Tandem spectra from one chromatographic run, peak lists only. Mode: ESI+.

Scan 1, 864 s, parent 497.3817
54.9995:34 278.0283:50 356.1335:53 464.2400:46 493.1219:51 497.3794:100

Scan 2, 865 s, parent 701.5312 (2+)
104.9920:7 105.0698:18 117.0696:13 131.0854:14 145.1009:7 355.2974:17 384.3253:100 401.3521:42 619.5266:20 665.6016:9

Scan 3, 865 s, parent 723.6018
89.0368:8 122.9871:7 271.9382:8 417.4951:7 723.6014:100

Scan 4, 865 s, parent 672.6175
56.0342:2 204.1055:2 206.2603:2 463.2522:2 540.1812:3 672.6167:100

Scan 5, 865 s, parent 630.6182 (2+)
252.2685:10 262.2524:14 264.2680:100 282.2782:14

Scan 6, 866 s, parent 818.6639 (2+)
86.0963:9 124.9996:4 184.0731:100 185.0767:9

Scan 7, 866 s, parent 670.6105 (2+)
52.9735:4 66.1929:4 91.6643:4 105.0697:6 106.2505:5 203.9934:5 271.8249:4 285.4384:5 347.6313:5 356.4126:7 387.3434:7 423.8779:5 531.3038:5 553.3569:5 670.6089:100

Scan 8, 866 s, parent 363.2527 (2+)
57.0700:85 149.0231:100

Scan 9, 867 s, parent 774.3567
83.0695:28 83.0851:34 88.9983:36 89.0569:30 91.9976:62 184.0731:100 222.7568:33 225.9499:37 331.9995:33 343.3570:34 356.2657:32 438.0261:31 660.0822:38

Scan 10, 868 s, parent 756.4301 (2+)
54.7434:38 57.0699:42 57.1491:50 60.9887:47 71.0856:55 77.6289:42 83.0850:50 91.9979:100 95.0851:92 120.5744:44 198.4703:54 215.2524:49 300.0301:68 411.5224:57

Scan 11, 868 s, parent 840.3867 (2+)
82.6454:5 83.0851:4 86.0964:14 95.0857:4 104.9921:100 121.1277:4 146.9815:19 184.0734:7 225.9508:5 242.5567:4 467.9040:5 604.3477:5 613.2892:5 656.6180:13 657.6205:11 702.1541:5 780.6144:6 781.6099:10

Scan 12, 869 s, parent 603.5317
67.9749:12 89.0230:12 91.9919:20 95.0858:16 155.9991:15 169.8611:13 229.0008:15 230.9982:18 270.7032:15 417.2273:15 590.3252:18 603.5370:100

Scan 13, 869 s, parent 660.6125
153.0027:12 155.0187:19 171.0136:100 350.7712:4 391.3065:29 500.9404:4 643.5881:27

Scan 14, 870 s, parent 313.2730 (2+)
55.0544:9 57.0336:26 57.0700:87 67.0541:14 69.0698:14 71.0854:70 81.0696:19 83.0854:25 85.1011:46 91.9915:12 95.0853:41 103.0753:8 109.1011:22 181.0840:10 183.0624:11 257.2481:12 299.0607:41 313.2727:100

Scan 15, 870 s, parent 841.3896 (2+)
86.0963:11 104.9921:41 184.0731:100 483.4055:4

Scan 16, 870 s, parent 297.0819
73.0467:11 91.0571:18 225.0424:14 265.0184:9 266.9982:17 281.0501:59 283.0298:100

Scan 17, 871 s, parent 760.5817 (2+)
60.0557:11 86.0962:9 184.0730:100

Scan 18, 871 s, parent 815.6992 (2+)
86.0964:9 184.0732:100 211.0072:4

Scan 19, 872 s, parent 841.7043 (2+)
86.0963:20 104.9920:30 146.9814:31 184.0730:100 658.6335:27 782.6303:15

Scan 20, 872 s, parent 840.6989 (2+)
60.3966:4 86.0962:15 104.9921:100 106.9642:4 133.1702:5 134.7518:4 138.0791:5 146.9818:29 149.1079:5 174.3982:5 178.4104:5 184.0726:11 196.8073:5 563.3044:5 657.6347:34 699.1796:6 762.9225:5 781.6196:18

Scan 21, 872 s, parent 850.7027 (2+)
85.2220:11 95.0854:12 112.5984:11 117.7390:11 120.9663:16 121.1424:10 126.3057:10 184.0718:13 215.5720:15 216.2860:12 236.2726:12 242.1927:12 246.7596:10 352.8348:12 374.8778:12 483.7376:11 709.6075:13 850.7025:100

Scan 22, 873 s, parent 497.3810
59.0584:43 78.0883:37 95.8614:38 307.0388:45 348.7267:48 404.9307:45 497.3775:100

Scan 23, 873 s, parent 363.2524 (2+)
57.0700:95 99.1169:4 149.0231:100

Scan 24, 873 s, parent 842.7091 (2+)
86.0963:21 104.9922:10 146.9816:30 179.6911:10 184.0729:100 185.0761:9 220.2556:7 358.1019:8 659.6378:28 712.1761:8 730.7419:9 783.6298:27

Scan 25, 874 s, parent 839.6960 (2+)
86.0963:41 89.0223:4 91.9908:5 146.9816:77 191.6983:4 211.0091:5 215.4688:5 266.8622:5 332.6564:5 369.5334:6 634.6445:12 656.6287:100 696.0018:7 780.6207:50 839.6909:8

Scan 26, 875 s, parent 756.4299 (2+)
72.8435:69 121.0951:82 146.9820:99 147.9817:77 179.2696:85 211.6225:100 584.0831:98

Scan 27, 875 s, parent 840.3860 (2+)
71.0728:8 75.7283:7 77.5427:6 86.0961:59 89.0428:7 104.9921:52 121.6843:8 146.9816:100 184.0736:11 211.2272:6 235.7489:7 315.0652:7 336.1070:7 340.6579:7 656.6288:56 657.6304:47 780.6207:24 781.6149:21

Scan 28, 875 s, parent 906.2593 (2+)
154.0493:8 167.0551:24 184.0726:11 221.0826:15 225.0428:50 232.9966:9 239.0941:52 285.0092:30 299.0614:70 330.1312:9 350.9375:9 355.0694:73 359.0280:100 415.0345:15 418.9906:14 429.0877:38 500.8987:12 1444.4598:15

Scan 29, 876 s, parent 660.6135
153.0024:18 155.0189:22 171.0137:100 272.8745:5 391.3041:26 643.5905:18

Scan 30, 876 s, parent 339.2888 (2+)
55.0543:28 57.0335:27 57.0699:37 67.0542:30 69.0699:57 71.0854:24 81.0698:37 83.0854:50 93.0697:17 95.0853:42 97.1013:38 107.0851:17 109.1010:25 121.1008:29 123.1162:14 135.1166:28 149.1326:15 339.2888:100

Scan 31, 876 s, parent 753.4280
57.0700:94 68.0044:45 69.0694:45 71.0854:64 81.0698:54 83.0853:100 85.1010:71 88.1257:39 95.0855:99 97.1012:62 102.9712:47 106.8878:38 109.1010:100 114.0839:45 123.1166:50 340.0027:70 696.5596:49

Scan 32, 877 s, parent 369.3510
69.0699:19 81.0698:39 83.0853:26 95.0853:46 97.1009:21 107.0852:18 109.1010:53 121.1009:24 123.1167:20 135.1165:41 147.1163:69 149.1323:31 161.1321:63 175.1476:32 189.1632:19 215.1789:23 324.3250:46 369.3479:100

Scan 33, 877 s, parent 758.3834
89.0544:33 91.9981:38 169.9475:34 184.0733:100 238.0702:30 346.2274:33

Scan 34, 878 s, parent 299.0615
56.9996:5 66.0512:5 73.0468:12 79.9966:6 91.0572:17 267.0168:11 268.9962:23 283.0486:55 285.0270:100 299.0635:30

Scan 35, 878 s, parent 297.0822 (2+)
281.0501:11 283.0298:20 299.0610:100

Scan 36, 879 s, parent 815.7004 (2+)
86.0963:7 124.9997:4 184.0731:100 211.0081:6

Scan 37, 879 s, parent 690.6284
91.9974:5 95.1147:2 220.0355:3 230.9354:3 273.9462:2 303.0850:3 690.6285:100

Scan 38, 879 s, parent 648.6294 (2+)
252.2680:22 262.2527:6 264.2681:100 282.2779:11

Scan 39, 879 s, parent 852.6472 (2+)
71.0854:21 79.0543:21 81.0697:33 83.0855:16 85.1010:36 86.0962:30 91.0544:17 95.0854:43 97.1006:17 105.0697:16 119.0855:22 146.9812:31 184.0729:94 237.8151:16 425.3997:100 669.6306:52 711.6228:35 793.6099:26

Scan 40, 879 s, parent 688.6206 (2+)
60.5411:4 65.2617:3 67.9659:4 77.5479:4 99.1820:4 101.7846:4 110.1782:4 110.2936:3 211.9451:5 271.8549:5 272.6411:5 292.5417:5 338.9517:5 688.6204:100

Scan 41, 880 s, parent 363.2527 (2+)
57.0700:89 149.0232:100

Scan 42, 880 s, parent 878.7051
91.9978:13 107.1085:12 184.0730:68 231.2461:9 248.8499:11 878.7025:100

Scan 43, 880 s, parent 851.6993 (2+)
59.3583:10 66.6370:8 79.7099:10 84.5979:11 86.0963:24 128.9030:9 146.9815:29 181.8391:13 185.7025:13 242.8532:12 299.3113:11 668.6307:100 715.1993:13 792.6161:37

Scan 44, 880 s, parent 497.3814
52.8395:40 56.8689:38 137.2848:49 168.5979:48 208.6091:50 268.6496:50 421.7085:50 461.0672:50 497.3777:100

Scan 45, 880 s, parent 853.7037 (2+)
60.1274:13 67.0545:15 71.0854:20 86.0962:37 89.9623:13 91.0542:24 93.0700:14 95.0855:28 146.9816:38 184.0735:41 284.3298:14 425.3966:42 426.3991:35 534.6382:16 635.6513:15 670.6357:100 712.6275:30 794.6230:38

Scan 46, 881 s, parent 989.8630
87.0593:4 268.1017:5 285.9637:4 355.2940:5 365.9180:5 420.9759:5 705.4730:7 705.5886:100 989.8575:93

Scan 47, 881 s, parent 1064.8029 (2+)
167.0545:11 223.0632:13 225.0425:33 268.9783:11 285.0095:79 286.0107:15 287.0064:10 299.0608:83 300.0613:26 355.0687:100 356.0703:36 357.0704:15 359.0283:94 360.0275:33 361.0258:16 371.1007:12 429.0890:18 1517.6016:10

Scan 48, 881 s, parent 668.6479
57.0532:4 60.0444:10 153.0031:7 155.0194:7 171.0135:30 172.0141:4 253.2714:27 264.2688:9 265.2717:8 266.2747:100 282.2793:6 284.2852:16 300.2902:5 632.6208:6 650.6444:7

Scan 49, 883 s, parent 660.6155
153.0026:18 155.0185:22 155.1431:4 171.0137:100 217.1761:4 327.1649:4 385.0413:4 391.3058:29 409.1570:4 458.6934:5 643.5836:17 660.6136:49

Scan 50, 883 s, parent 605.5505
55.0544:32 57.0699:100 57.9720:24 67.0543:45 69.0698:45 71.0853:76 81.0696:44 83.0854:52 85.1012:45 95.0853:99 97.1009:58 109.1009:48 121.1010:33 123.1162:30 192.9426:27 283.9928:31 318.2643:33 605.5432:90

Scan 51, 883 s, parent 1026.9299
135.1292:76 174.2161:73 468.1765:87 695.5726:92 1015.6729:100

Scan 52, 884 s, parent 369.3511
81.0698:39 83.0854:22 95.0855:43 97.1011:16 107.0853:17 109.1010:54 121.1009:19 123.1166:23 135.1165:46 147.1166:74 149.1320:27 161.1322:58 175.1479:24 203.1797:16 215.1787:17 243.2101:17 324.3253:42 369.3484:100

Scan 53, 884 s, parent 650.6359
253.2712:23 264.2587:10 265.2714:7 266.2747:100 284.2854:10 632.6282:6

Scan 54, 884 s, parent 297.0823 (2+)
281.0501:12 283.0298:20 299.0609:100

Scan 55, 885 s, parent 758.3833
121.1175:26 179.1003:25 184.0727:100 202.1789:27 356.6604:27 386.4337:27 756.4453:28

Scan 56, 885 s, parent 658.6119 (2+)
59.2664:5 77.3653:6 79.4464:5 85.1149:6 97.1833:6 105.0703:7 145.2655:6 197.0412:6 216.4707:6 223.8860:6 247.7762:6 322.1074:6 359.3156:10 385.3264:9 591.4684:7 658.6074:100

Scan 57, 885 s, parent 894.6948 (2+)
86.0963:9 184.0731:100

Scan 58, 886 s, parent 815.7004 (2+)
86.0962:6 91.9979:6 184.0732:100 211.0075:14

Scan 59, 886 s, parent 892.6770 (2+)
63.6219:11 67.1131:10 77.6300:16 86.0962:38 91.7609:12 109.9535:13 146.9814:100 212.4467:13 226.5917:16 272.7586:13 468.8245:15 673.6590:16 709.6132:35

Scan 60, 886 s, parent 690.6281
50.9810:8 91.9977:17 456.7036:8 690.6283:100

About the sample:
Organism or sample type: Homo sapiens
Mass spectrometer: Thermo Q Exactive Orbitrap
Treatment: 13C3 serine tracer
Material: lung cancer cells
Time: 24 hours
Method: reversed phase C18, positive mode
Strain: A549
Genotype: wild type
Study: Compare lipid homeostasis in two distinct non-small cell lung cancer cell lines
